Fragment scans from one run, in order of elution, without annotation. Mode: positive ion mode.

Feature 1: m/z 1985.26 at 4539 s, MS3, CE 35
mz = [1928.5466, 1932.0613, 1936.5649, 1939.8574, 1948.2932, 1949.6606, 1951.5190, 1953.0874, 1954.1145, 1959.4265, 1961.4583, 1969.9768, 1975.1304, 1979.0305];
y = [199, 177, 265, 109, 102, 318, 417, 645, 87, 233, 1000, 439, 100, 218];

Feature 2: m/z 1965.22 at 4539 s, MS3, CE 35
mz = [1772.3992, 1796.2229, 1861.7949, 1884.1372, 1909.5403, 1916.5215, 1919.3977, 1929.8643, 1941.1360, 1943.5627, 1944.4207, 1949.5212, 1950.7898, 1955.7566];
y = [191, 334, 164, 250, 195, 228, 150, 135, 141, 1000, 864, 469, 136, 434];

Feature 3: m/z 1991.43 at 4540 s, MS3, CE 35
mz = [1887.3755, 1894.5659, 1929.3440, 1931.9380, 1936.1150, 1937.2375, 1948.4463, 1959.5652, 1961.1272, 1969.1868, 1972.5991, 1979.6887, 1983.1758, 1985.3918];
y = [333, 266, 248, 343, 351, 195, 220, 455, 306, 506, 257, 1000, 340, 494];

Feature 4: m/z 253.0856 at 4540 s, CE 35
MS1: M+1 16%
mz = [105.1031, 150.9970, 167.1332, 168.8168, 178.1105, 197.0583, 207.1733, 211.1848, 217.1472, 225.1290, 230.1462, 235.2592, 238.0585, 251.0803];
y = [42, 1000, 35, 39, 56, 56, 105, 40, 46, 218, 40, 421, 389, 41];

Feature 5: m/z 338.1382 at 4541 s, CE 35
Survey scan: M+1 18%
mz = [274.0393, 292.1485, 320.3624];
y = [10, 1000, 13];

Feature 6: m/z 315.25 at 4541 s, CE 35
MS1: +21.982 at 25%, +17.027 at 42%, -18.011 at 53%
mz = [174.2190, 255.2228, 279.1372, 286.8834, 297.0749];
y = [14, 10, 81, 14, 1000];

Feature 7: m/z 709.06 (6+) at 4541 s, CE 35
mz = [952.0255, 976.8189, 1951.0211, 1952.8010, 1954.6356, 1958.7389, 1967.1511, 1978.4633, 1981.0216, 1982.0291, 1983.8942, 1984.7250, 1990.8734, 1995.2327];
y = [59, 110, 83, 118, 304, 95, 382, 114, 256, 1000, 56, 65, 112, 78];

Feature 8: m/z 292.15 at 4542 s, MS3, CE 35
mz = [246.1050, 274.1695];
y = [77, 1000];

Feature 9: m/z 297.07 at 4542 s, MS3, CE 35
mz = [84.5980, 113.1275, 146.8884, 243.3243, 261.2969, 279.3916];
y = [19, 45, 25, 99, 95, 1000];

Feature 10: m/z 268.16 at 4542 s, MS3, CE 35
mz = [120.8835, 212.0620, 252.1154];
y = [12, 1000, 55];

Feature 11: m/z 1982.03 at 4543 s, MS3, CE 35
mz = [1840.5991, 1891.6211, 1893.8279, 1904.2844, 1922.7185, 1925.4297, 1930.6489, 1935.9202, 1952.3230, 1964.2764, 1972.0098, 1975.5312, 1978.6306, 1980.2952];
y = [458, 159, 110, 162, 1000, 116, 196, 484, 134, 107, 500, 106, 645, 173];

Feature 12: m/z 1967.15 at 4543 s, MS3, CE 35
mz = [1876.9214, 1898.6504, 1902.2092, 1906.3594, 1923.2473, 1940.1025, 1942.9529, 1943.6633, 1947.6091, 1957.7539, 1959.7317, 1961.4465, 1962.4456, 1964.6462];
y = [171, 322, 136, 149, 152, 140, 196, 1000, 317, 389, 241, 597, 142, 363];

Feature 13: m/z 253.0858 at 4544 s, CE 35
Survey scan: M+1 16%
mz = [138.9231, 140.8726, 151.0506, 152.9054, 170.0802, 179.0455, 180.1404, 185.2224, 190.8125, 196.9468, 217.0961, 225.0188, 235.2144, 238.0431];
y = [61, 184, 655, 39, 82, 141, 70, 228, 83, 174, 262, 437, 1000, 289];

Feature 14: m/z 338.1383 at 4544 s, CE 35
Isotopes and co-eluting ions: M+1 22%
mz = [292.1514, 320.1642];
y = [1000, 10];

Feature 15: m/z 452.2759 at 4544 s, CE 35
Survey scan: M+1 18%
mz = [311.3200, 363.1509, 434.4825];
y = [1000, 10, 38];

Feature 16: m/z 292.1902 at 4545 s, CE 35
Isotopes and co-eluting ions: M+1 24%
mz = [120.0305, 166.0699, 245.9938, 274.1597];
y = [37, 1000, 136, 721];

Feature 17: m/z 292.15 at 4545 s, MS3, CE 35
mz = [200.1776, 246.1574, 274.1285];
y = [13, 55, 1000];

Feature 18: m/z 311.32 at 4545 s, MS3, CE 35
mz = [93.1379, 94.9796, 97.0495, 120.9869, 125.1334, 135.1366, 136.9387, 149.0966, 151.1473, 153.1769, 163.0465, 177.1953, 219.2357, 237.2426];
y = [173, 171, 554, 325, 191, 688, 178, 650, 130, 130, 461, 174, 829, 1000];

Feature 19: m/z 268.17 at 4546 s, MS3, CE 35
mz = [184.0091, 212.0298, 252.0263];
y = [11, 1000, 83];

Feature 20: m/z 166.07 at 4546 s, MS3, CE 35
mz = [120.0329, 148.7648];
y = [1000, 107];

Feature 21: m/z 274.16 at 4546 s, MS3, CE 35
mz = [120.0086, 128.9739, 229.3221, 246.2126, 259.2114];
y = [28, 12, 17, 1000, 17];

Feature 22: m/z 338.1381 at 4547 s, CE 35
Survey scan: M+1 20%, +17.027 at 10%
mz = [292.1456];
y = [1000];

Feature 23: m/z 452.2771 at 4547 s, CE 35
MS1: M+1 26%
mz = [311.2616, 381.8873, 433.4665, 434.2714];
y = [1000, 12, 11, 68];

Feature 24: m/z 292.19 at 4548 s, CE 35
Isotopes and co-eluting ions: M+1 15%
mz = [120.0334, 165.9764, 246.0533, 274.1439];
y = [57, 1000, 108, 680];

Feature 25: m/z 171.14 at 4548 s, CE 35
mz = [135.0274, 152.9984];
y = [73, 1000];

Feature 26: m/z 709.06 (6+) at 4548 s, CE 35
mz = [690.2770, 761.8249, 795.6463, 798.1992, 801.8774, 827.9516, 951.9124, 976.4715, 1925.9417, 1944.2233, 1974.3265, 1989.7859, 1997.5311, 1998.7670];
y = [297, 350, 295, 423, 432, 318, 295, 323, 621, 385, 682, 402, 355, 1000];

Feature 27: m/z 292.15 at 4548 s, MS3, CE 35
mz = [200.0673, 246.2400, 274.0994];
y = [14, 58, 1000];

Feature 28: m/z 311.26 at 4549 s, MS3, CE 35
mz = [91.1333, 93.0001, 95.1896, 97.0549, 110.8659, 120.9998, 123.1629, 135.1109, 136.9410, 149.1348, 163.0673, 166.9804, 219.2331, 237.1694];
y = [119, 110, 206, 216, 99, 486, 287, 603, 462, 289, 194, 185, 718, 1000];

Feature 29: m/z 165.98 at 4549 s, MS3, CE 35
mz = [119.9992, 147.8239, 148.9313];
y = [1000, 39, 73];

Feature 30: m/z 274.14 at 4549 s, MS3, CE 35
mz = [90.9962, 120.0464, 179.2553, 196.2276, 246.1154];
y = [14, 18, 10, 13, 1000];

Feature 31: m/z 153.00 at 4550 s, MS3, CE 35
mz = [70.9860, 80.9211, 83.0264, 93.0785, 95.0124, 97.0043, 107.0344, 109.0067, 111.0355, 124.9792, 135.0296];
y = [20, 42, 12, 60, 99, 40, 70, 66, 43, 12, 1000];

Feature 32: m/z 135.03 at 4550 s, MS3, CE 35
mz = [66.9421, 79.0458, 92.9401, 107.0074];
y = [44, 43, 197, 1000];

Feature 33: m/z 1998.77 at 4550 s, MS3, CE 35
mz = [1859.1440, 1955.3167, 1957.6790, 1959.0725, 1972.3533, 1975.7222, 1977.4138, 1982.5239, 1985.5046, 1991.2803, 1992.5715, 1993.4019, 1994.5549, 1996.5825];
y = [373, 240, 279, 1000, 212, 942, 539, 348, 190, 244, 552, 332, 209, 278];

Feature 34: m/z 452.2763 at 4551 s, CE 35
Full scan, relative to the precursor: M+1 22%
mz = [311.3495, 381.4654, 433.4375, 434.3000];
y = [1000, 13, 13, 79];

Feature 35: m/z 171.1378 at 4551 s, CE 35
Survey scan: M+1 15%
mz = [135.0269, 153.0858];
y = [55, 1000];

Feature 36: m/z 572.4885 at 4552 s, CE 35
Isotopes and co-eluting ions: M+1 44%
mz = [299.2907, 327.2485, 327.9974, 365.1225, 383.3837, 411.9163, 439.3742, 454.9376, 469.6854, 535.0750, 541.3199, 554.5147, 555.2112];
y = [109, 632, 24, 35, 385, 24, 1000, 44, 50, 49, 80, 93, 17];

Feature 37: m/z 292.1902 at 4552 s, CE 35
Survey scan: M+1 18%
mz = [120.0441, 166.0335, 246.1698, 274.0843];
y = [52, 1000, 112, 894];

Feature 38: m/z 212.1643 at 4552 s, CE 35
mz = [84.0842, 126.0632, 142.0933, 145.0238, 153.8665, 157.1473, 169.9556, 178.9961, 184.1917, 190.8754, 194.0490, 194.9214, 197.1250];
y = [34, 106, 32, 51, 25, 64, 160, 66, 625, 142, 824, 1000, 27];

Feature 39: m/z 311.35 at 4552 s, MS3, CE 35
mz = [94.9908, 96.9247, 107.0361, 108.9753, 121.1164, 123.1068, 126.9863, 134.9801, 137.0680, 139.1343, 149.0292, 177.1366, 219.3094, 237.2403];
y = [72, 120, 86, 76, 391, 63, 103, 750, 81, 135, 365, 131, 1000, 714];

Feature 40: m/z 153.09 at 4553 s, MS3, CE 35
mz = [56.9545, 70.9545, 80.8460, 83.0229, 93.0083, 95.0372, 97.0311, 106.9727, 109.0645, 111.0100, 125.0071, 135.0910];
y = [13, 16, 93, 20, 31, 103, 54, 93, 63, 45, 12, 1000];

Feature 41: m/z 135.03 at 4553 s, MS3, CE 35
mz = [78.9953, 93.0562, 106.9985];
y = [133, 140, 1000];

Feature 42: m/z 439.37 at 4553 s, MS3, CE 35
mz = [150.9826, 178.6209, 211.1361, 239.0943, 282.6978];
y = [134, 125, 1000, 117, 627];

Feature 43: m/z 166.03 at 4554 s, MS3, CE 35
mz = [120.0092, 148.9177];
y = [1000, 95];

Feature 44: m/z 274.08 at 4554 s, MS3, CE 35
mz = [90.9660, 120.0811, 168.1425, 188.9979, 196.1436, 246.1110];
y = [11, 17, 12, 15, 13, 1000];

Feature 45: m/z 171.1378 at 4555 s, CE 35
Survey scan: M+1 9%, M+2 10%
mz = [135.0396, 153.0031];
y = [60, 1000];

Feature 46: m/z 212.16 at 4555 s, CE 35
mz = [113.9009, 123.9935, 134.0912, 151.9297, 154.0414, 156.0099, 171.2021, 176.1683, 183.0092, 184.1720, 194.0499, 195.1192, 198.2172];
y = [11, 50, 33, 81, 23, 33, 63, 17, 102, 99, 551, 1000, 15];

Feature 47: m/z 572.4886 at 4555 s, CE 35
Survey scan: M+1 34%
mz = [159.9753, 299.2367, 310.1741, 327.1882, 347.1216, 355.1788, 383.3655, 411.3034, 419.0114, 428.1271, 439.4547, 483.4371, 554.3080, 562.7833];
y = [11, 190, 28, 639, 72, 226, 330, 390, 57, 15, 1000, 34, 128, 109];

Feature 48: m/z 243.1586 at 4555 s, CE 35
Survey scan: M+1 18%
mz = [70.8808, 99.8520, 126.8374, 139.8671, 144.8942, 149.0565, 165.1653, 195.0184, 201.0975, 207.1043, 215.0284, 216.2219, 225.2821, 226.2810];
y = [363, 61, 103, 23, 42, 42, 49, 74, 84, 940, 53, 26, 1000, 38];

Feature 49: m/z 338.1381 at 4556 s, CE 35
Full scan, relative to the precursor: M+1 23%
mz = [292.2424, 293.1780, 320.3476, 321.2645];
y = [128, 1000, 13, 38];

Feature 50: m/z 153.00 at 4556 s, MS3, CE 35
mz = [57.0025, 69.0112, 70.8866, 81.0128, 83.0048, 93.0704, 94.9522, 97.0471, 106.9695, 109.0328, 111.0068, 135.0086];
y = [11, 12, 18, 92, 15, 63, 86, 43, 79, 68, 34, 1000];

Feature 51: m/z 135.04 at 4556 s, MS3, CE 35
mz = [78.7919, 92.9475, 107.0055];
y = [56, 309, 1000];

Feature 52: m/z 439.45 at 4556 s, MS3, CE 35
mz = [127.1987, 155.0618, 182.8919, 210.9101, 221.4386, 231.0457, 238.6194, 239.4009];
y = [626, 1000, 250, 940, 210, 191, 156, 170];

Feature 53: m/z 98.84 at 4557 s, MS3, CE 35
mz = [70.7629];
y = [1000];

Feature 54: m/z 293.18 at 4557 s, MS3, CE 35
mz = [247.2091, 265.4379, 275.1522];
y = [75, 11, 1000];

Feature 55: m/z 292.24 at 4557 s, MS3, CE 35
mz = [168.0320, 246.1399, 247.2061, 248.2091, 274.2056, 275.2258];
y = [11, 45, 115, 26, 1000, 187];

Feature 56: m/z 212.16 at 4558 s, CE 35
mz = [112.0978, 130.0820, 163.8625, 166.1130, 168.9308, 170.8110, 195.1592];
y = [175, 84, 84, 256, 93, 266, 1000];

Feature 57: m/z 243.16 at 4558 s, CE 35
mz = [70.9836, 81.0530, 98.9066, 116.8818, 126.8819, 172.8800, 189.1046, 207.1228, 208.2033, 215.1178, 225.0759];
y = [69, 12, 1000, 26, 15, 18, 19, 291, 31, 13, 415];

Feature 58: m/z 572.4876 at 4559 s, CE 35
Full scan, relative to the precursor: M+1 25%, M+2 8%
mz = [177.1529, 299.3564, 327.3314, 355.3577, 383.3563, 423.3048, 425.3023, 427.9508, 431.3426, 439.4601, 473.5499, 553.8442, 554.5544, 562.8438];
y = [30, 206, 607, 254, 218, 22, 35, 19, 22, 1000, 28, 37, 71, 50];

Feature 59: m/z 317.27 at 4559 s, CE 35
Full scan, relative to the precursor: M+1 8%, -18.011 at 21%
mz = [220.2758, 221.1615, 233.2755, 242.1938, 261.2726, 280.9615, 299.1534, 299.8088];
y = [11, 11, 16, 32, 16, 30, 1000, 45];

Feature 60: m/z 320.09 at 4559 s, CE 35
mz = [169.9693, 201.9814, 235.1324, 248.0164, 274.0889, 276.1620, 302.2910];
y = [19, 43, 32, 75, 1000, 14, 57];

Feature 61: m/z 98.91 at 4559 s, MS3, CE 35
mz = [93.7038];
y = [1000];

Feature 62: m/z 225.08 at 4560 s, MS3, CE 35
mz = [76.8792, 110.8967, 121.8334, 128.9262, 137.0936, 155.0140, 160.9818, 165.2268, 179.0027, 183.1317, 189.1524, 207.0653, 207.8843, 222.7849];
y = [17, 28, 19, 17, 22, 17, 42, 41, 39, 57, 37, 1000, 76, 16];

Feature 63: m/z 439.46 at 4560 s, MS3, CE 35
mz = [126.8436, 136.9217, 154.9821, 183.0915, 210.9286, 239.0811, 286.5577];
y = [193, 214, 327, 224, 1000, 712, 203];

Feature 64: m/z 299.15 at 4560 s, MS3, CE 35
mz = [96.7031, 105.8790, 164.9786, 169.1253, 171.0490, 172.9304, 197.0415, 207.0786, 210.5724, 221.5157, 245.1427, 263.2130, 265.6389, 281.2512];
y = [58, 77, 41, 50, 92, 40, 37, 62, 76, 60, 247, 1000, 77, 591];

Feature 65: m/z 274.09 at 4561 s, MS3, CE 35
mz = [104.9018, 130.9896, 137.8121, 156.0003, 161.0625, 169.8296, 182.9174, 212.0083, 213.1564, 228.1157, 230.2105, 240.1710, 256.1217, 257.1502];
y = [186, 337, 183, 710, 366, 583, 161, 179, 284, 536, 428, 204, 1000, 397];

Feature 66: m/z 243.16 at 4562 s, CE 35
mz = [70.8980, 98.9189, 141.0750, 172.8886, 188.9747, 207.1185, 225.1491];
y = [52, 1000, 25, 25, 45, 596, 814];

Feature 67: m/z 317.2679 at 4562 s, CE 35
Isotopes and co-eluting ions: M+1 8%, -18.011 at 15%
mz = [173.1494, 271.2285, 273.2786, 281.1743, 289.1020, 293.8084, 299.1754];
y = [10, 15, 14, 71, 15, 24, 1000];

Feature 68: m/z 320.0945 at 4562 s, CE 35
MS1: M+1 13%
mz = [169.9606, 202.0487, 228.2451, 235.1451, 243.8496, 248.0605, 256.3025, 274.1941, 302.1805];
y = [11, 34, 11, 21, 26, 72, 13, 1000, 54];

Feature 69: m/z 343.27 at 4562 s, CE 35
mz = [211.0318, 276.2306, 307.2000, 325.3411];
y = [16, 13, 40, 1000];

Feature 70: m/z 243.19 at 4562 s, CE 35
mz = [70.9727, 155.1229, 189.1294, 207.1041, 225.0902];
y = [75, 47, 40, 619, 1000];

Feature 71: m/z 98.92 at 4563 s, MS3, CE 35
mz = [70.6795];
y = [1000];

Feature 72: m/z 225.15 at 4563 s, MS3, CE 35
mz = [121.2925, 129.0544, 189.0683, 207.1682];
y = [15, 16, 11, 1000];

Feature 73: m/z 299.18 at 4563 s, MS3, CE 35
mz = [111.0805, 157.1830, 167.0361, 178.9534, 183.0923, 193.1653, 195.3032, 197.1625, 211.3215, 221.2870, 225.2357, 245.2150, 263.2493, 281.1273];
y = [65, 48, 32, 50, 67, 55, 44, 155, 24, 23, 98, 97, 1000, 351];

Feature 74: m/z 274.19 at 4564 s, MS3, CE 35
mz = [131.0415, 137.9111, 156.0159, 160.9895, 168.9640, 169.9583, 182.9989, 213.0568, 228.0401, 230.1838, 239.1061, 240.2032, 256.0164, 257.2222];
y = [236, 160, 513, 262, 124, 555, 242, 198, 490, 382, 124, 162, 1000, 504];

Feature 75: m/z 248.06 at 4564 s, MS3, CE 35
mz = [90.8928, 137.9160, 155.8890, 156.8945, 196.2914, 230.1096];
y = [48, 41, 142, 341, 16, 1000];

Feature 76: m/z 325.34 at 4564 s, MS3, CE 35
mz = [109.0924, 123.0561, 168.9950, 173.0978, 184.9378, 193.0836, 196.9777, 207.1080, 210.9853, 225.1838, 242.9711, 247.1440, 255.4016, 307.3179];
y = [51, 46, 91, 38, 41, 48, 36, 47, 62, 100, 73, 233, 35, 1000];

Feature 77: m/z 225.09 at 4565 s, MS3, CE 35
mz = [111.0025, 143.0598, 157.3861, 165.1237, 168.8659, 178.8742, 189.1189, 194.8831, 207.1140];
y = [22, 13, 11, 68, 36, 29, 113, 18, 1000];

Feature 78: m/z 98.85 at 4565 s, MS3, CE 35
mz = [70.6791];
y = [1000];

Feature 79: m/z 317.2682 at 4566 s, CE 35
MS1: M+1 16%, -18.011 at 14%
mz = [263.1976, 281.2076, 299.2343];
y = [15, 15, 1000];

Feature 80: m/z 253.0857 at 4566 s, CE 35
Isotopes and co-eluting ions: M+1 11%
mz = [129.0273, 135.0650, 145.1156, 150.9839, 173.0401, 175.1468, 185.1884, 205.8618, 210.1184, 217.2668, 225.1633, 235.2510, 235.8866, 238.1340];
y = [428, 66, 62, 1000, 56, 86, 76, 130, 63, 178, 265, 875, 68, 140];

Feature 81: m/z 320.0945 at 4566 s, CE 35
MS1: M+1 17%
mz = [169.9691, 202.0500, 235.1815, 248.1312, 274.0633, 302.1198];
y = [23, 41, 20, 62, 1000, 76];

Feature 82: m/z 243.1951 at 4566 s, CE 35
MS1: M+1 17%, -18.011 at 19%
mz = [70.9098, 98.9749, 126.8435, 141.1240, 143.0682, 169.1338, 173.0872, 189.1487, 207.1584, 225.1425, 227.9872];
y = [69, 687, 17, 11, 20, 10, 17, 88, 763, 1000, 14];

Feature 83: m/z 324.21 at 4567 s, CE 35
mz = [212.0818, 268.1898];
y = [39, 1000];

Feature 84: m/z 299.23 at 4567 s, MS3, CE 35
mz = [124.9515, 150.8849, 156.9902, 167.0104, 169.1198, 170.5839, 171.2265, 179.1404, 182.9401, 207.2118, 225.2487, 245.1429, 263.2541, 281.1905];
y = [32, 40, 61, 37, 29, 30, 37, 49, 71, 29, 47, 306, 1000, 326];

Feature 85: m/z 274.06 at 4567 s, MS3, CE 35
mz = [128.9910, 129.9217, 131.1199, 137.9598, 155.9596, 160.9515, 169.9538, 183.1260, 213.0881, 228.1026, 230.2477, 240.2281, 256.1453, 257.1595];
y = [159, 133, 240, 143, 699, 364, 499, 190, 132, 445, 264, 157, 1000, 354];

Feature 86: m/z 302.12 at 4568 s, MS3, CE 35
mz = [127.8604, 152.0885, 157.2179, 213.9033, 223.3358, 228.0511, 238.9326, 256.0401, 274.0574, 284.3769];
y = [26, 30, 28, 72, 27, 95, 95, 1000, 108, 31];

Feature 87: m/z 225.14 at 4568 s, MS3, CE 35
mz = [111.0873, 140.9727, 148.9415, 165.1218, 179.0354, 188.6768, 189.2904, 207.1326];
y = [14, 13, 23, 42, 21, 42, 116, 1000];

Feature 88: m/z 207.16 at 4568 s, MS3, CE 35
mz = [66.9024, 122.8738, 135.0695, 146.9225, 150.9464, 160.9997, 189.1314];
y = [16, 30, 14, 34, 20, 30, 1000];

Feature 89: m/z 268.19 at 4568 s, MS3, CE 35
mz = [121.0101, 212.0780, 252.1543];
y = [12, 1000, 77];

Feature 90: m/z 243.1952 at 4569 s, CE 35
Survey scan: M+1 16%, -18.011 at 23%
mz = [70.9720, 97.0051, 128.8424, 169.0598, 182.9785, 189.1525, 207.0602, 225.0525];
y = [13, 12, 17, 15, 13, 85, 739, 1000];

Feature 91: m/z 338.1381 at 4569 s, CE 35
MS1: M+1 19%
mz = [292.1301, 320.3195];
y = [1000, 10];

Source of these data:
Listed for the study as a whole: food metagenome, blank sample
Mass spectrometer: LTQ-FT (Thermo Fisher Scientific)
Run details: organism: food metagenome; food: Cheese (Parmesan)
Data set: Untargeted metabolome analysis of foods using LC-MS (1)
